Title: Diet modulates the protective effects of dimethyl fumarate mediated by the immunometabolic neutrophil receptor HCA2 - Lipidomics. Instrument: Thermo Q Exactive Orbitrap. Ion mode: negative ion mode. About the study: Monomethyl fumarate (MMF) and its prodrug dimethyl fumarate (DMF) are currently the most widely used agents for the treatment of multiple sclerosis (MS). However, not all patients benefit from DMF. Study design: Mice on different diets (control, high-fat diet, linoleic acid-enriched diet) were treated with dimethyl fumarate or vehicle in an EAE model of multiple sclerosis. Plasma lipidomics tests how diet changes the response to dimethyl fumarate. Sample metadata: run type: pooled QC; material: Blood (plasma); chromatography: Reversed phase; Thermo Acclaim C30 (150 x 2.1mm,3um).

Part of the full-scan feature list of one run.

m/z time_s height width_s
1815.085 560 8.3e4 13
1790.097 563 3.8e5 17
1748.125 563 3.3e5 16
554.515 563 3.3e5 9
1800.052 563 3.0e5 17
1084.466 563 2.9e5 26
1162.410 563 1.6e5 23
845.569 563 1.6e5 17
1868.041 563 1.6e5 13
2616.628 563 1.4e5 13
640.271 563 1.4e5 14
1832.070 563 1.2e5 13
848.545 566 3.3e5 32
1074.511 566 2.9e5 12
1110.482 566 2.8e5 12
903.525 566 2.6e5 12
1859.092 566 1.9e5 13
928.508 566 7.6e4 23
1476.856 569 2.5e5 21
761.583 569 2.4e5 11
1691.140 573 3.8e5 8
1717.155 573 3.4e5 22
1069.557 573 2.7e5 35
1478.865 573 9.1e4 12
1079.510 574 3.7e5 22
1741.154 574 3.6e5 12
1617.188 574 3.1e5 12
814.595 574 3.0e5 12
2333.779 574 2.9e5 12
2493.732 574 1.6e5 16
1810.140 574 1.5e5 16
2585.698 574 1.2e5 16
2425.754 578 2.8e5 12
2401.761 578 2.4e5 12
738.532 578 2.4e5 12
2457.728 578 2.3e5 12
1580.172 578 2.0e5 12
1751.115 578 1.5e5 19
2502.714 578 1.2e5 16
1730.151 578 1.2e5 20
2649.666 578 1.1e5 16
2445.727 581 3.8e5 16
2490.710 581 3.8e5 14
2448.728 581 3.2e5 12
2581.682 581 3.0e5 17
1728.120 581 2.9e5 16
1662.163 581 2.8e5 19
730.539 581 2.8e5 17
1643.108 581 2.8e5 17
1718.159 581 2.7e5 22
2558.687 581 2.6e5 11
998.506 581 2.6e5 19
1863.075 581 2.6e5 19
2513.705 581 2.2e5 12
1704.143 581 2.2e5 25
2614.667 581 1.9e5 16
2594.688 581 1.7e5 14
1808.081 581 1.4e5 22
1830.102 581 1.4e5 13
2571.685 581 1.3e5 16
2659.645 581 1.3e5 22
2500.705 581 1.2e5 12
1727.112 581 1.2e5 19
1000.505 581 8.9e4 21
988.555 585 2.9e5 27
1805.100 585 2.6e5 13
1842.112 585 2.2e5 20
1631.198 585 1.9e5 17
1874.072 585 1.7e5 20
1066.494 585 1.5e5 25
1931.058 585 1.4e5 13
967.554 585 1.3e5 22
2628.671 585 1.3e5 14
946.581 588 3.8e5 19
818.578 588 3.1e5 19
750.546 588 2.6e5 12
1121.449 588 2.5e5 16
1056.541 588 1.4e5 27
1189.435 588 1.2e5 16
1092.518 588 8.9e4 12
782.535 591 3.3e5 15
772.531 591 3.0e5 15
1014.574 591 1.2e5 11
1137.550 591 1.0e5 22
315.042 591 9.0e4 49
1785.139 591 8.2e4 11
780.557 594 3.2e5 16
938.537 594 1.5e5 31
1682.146 594 1.2e5 17
808.551 594 1.1e5 11
1749.126 594 9.8e4 11
1713.110 594 6.4e4 11
1818.120 594 6.1e4 13
1014.525 594 4.5e4 22
948.495 594 4.1e4 19
810.531 597 3.4e5 14
908.566 597 2.6e5 16
919.619 597 2.6e5 14
1065.513 597 2.3e5 14
791.609 597 2.1e5 16
961.478 597 1.9e5 14
976.555 597 1.7e5 14
1029.465 597 1.5e5 14
1133.501 597 1.4e5 11
1198.192 597 1.3e5 8
987.605 597 1.1e5 14
1097.451 597 1.0e5 14
1006.525 597 8.7e4 31
1165.438 597 8.6e4 11
1044.547 597 8.4e4 13
1201.490 597 7.1e4 11
1496.888 597 5.1e4 11
819.544 597 3.6e4 11
845.531 602 2.2e5 14
708.549 602 2.2e5 14
913.517 602 1.4e5 14
832.515 602 1.2e5 11
855.487 602 8.2e4 14
900.503 602 6.0e4 11
916.536 605 1.2e5 14
336.859 605 7.8e4 45
794.536 605 3.9e4 14
476.778 605 3.6e4 11
394.891 607 8.6e4 43
472.834 607 6.9e4 33
520.911 607 5.0e4 20
588.900 607 4.0e4 11
540.823 607 3.6e4 11
873.553 610 2.0e5 14
790.541 610 1.3e5 14
1074.514 610 5.9e4 32
948.557 613 2.8e5 14
1020.540 613 2.8e5 16
1016.545 613 2.1e5 12
1084.532 613 1.2e5 14
1156.516 613 1.2e5 14
1098.481 613 1.1e5 12
1026.498 613 9.7e4 8
726.547 613 9.3e4 14
1094.486 613 8.4e4 14
958.513 613 7.4e4 12
1162.476 613 5.8e4 12
767.544 613 4.9e4 28
778.579 616 3.7e5 9
856.473 616 2.8e5 17
974.573 616 2.5e5 16
790.503 616 2.4e5 13
1088.527 616 2.0e5 16
1042.561 616 1.8e5 13
762.568 616 1.6e5 33
599.273 616 1.3e5 13
1030.496 616 1.2e5 12
978.567 616 1.2e5 13
962.506 616 1.1e5 16
1052.514 616 9.2e4 14
1194.533 616 9.0e4 13
984.526 616 9.0e4 29
1046.557 616 8.5e4 17
1136.498 616 8.2e4 23
1120.505 616 8.0e4 12
820.549 616 7.7e4 16
311.169 616 7.6e4 25
601.270 616 7.4e4 13
1224.502 616 7.3e4 12
1166.470 616 6.3e4 12
990.568 619 3.4e5 23
633.347 619 3.4e5 17
1042.495 619 3.3e5 14
974.508 619 3.3e5 14
1110.483 619 2.7e5 14
636.335 619 2.6e5 17
857.604 619 2.5e5 23
1168.516 619 2.4e5 14
668.315 619 2.2e5 17
1058.556 619 2.1e5 23
575.341 619 2.0e5 14
1178.470 619 1.6e5 17
692.397 619 1.6e5 17
910.580 619 1.5e5 17
1236.503 619 1.5e5 13
845.566 619 1.5e5 17
628.301 619 1.3e5 10
832.552 619 1.3e5 14
1068.509 619 1.3e5 21
1246.456 619 1.2e5 14
662.331 619 1.2e5 17
325.184 619 1.1e5 45
714.312 619 1.0e5 17
1126.545 619 9.7e4 40
623.318 619 9.5e4 13
626.305 619 8.9e4 13
652.302 619 8.7e4 13
1691.167 619 8.6e4 13
1188.425 619 8.0e4 16
1192.485 619 7.7e4 10
1124.500 619 7.5e4 13
1622.171 619 7.3e4 17
339.200 619 6.2e4 33
1952.091 619 6.2e4 15
1114.543 619 5.7e4 16
